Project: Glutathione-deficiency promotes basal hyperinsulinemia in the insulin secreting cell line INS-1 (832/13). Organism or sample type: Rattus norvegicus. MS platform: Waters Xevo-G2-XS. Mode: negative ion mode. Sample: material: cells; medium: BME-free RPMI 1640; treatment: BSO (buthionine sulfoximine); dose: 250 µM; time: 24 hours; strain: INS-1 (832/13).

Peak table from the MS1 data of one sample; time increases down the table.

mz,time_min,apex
926.577,3.02,9.4e3
310.093,3.02,7.9e3
264.090,3.03,1.9e4
924.563,3.03,7.5e3
528.286,3.04,3.0e4
296.097,3.04,8.6e3
524.276,3.06,1.7e4
260.919,3.06,1.1e4
526.290,3.06,6.4e3
500.278,3.07,4.3e4
257.924,3.07,2.5e4
296.100,3.07,8.9e3
811.533,3.08,1.4e4
379.908,3.08,9.7e3
272.113,3.08,8.3e3
95.933,3.08,5.9e4
140.768,3.08,2.6e4
96.941,3.08,8.3e3
318.932,3.08,7.0e3
836.545,3.09,7.1e4
838.558,3.09,1.9e4
502.274,3.09,1.0e4
810.530,3.10,3.0e4
893.557,3.10,8.5e3
812.542,3.11,1.1e4
258.056,3.11,7.2e3
224.067,3.11,7.1e3
782.497,3.11,5.2e3
248.970,3.11,6.4e3
869.552,3.12,2.0e4
476.276,3.12,7.1e3
303.928,3.12,5.9e3
937.584,3.12,5.6e3
907.534,3.13,2.1e4
867.542,3.13,1.5e4
786.527,3.13,8.6e3
344.975,3.13,8.0e3
909.550,3.13,6.6e4
911.564,3.13,3.9e4
885.851,3.14,5.5e4
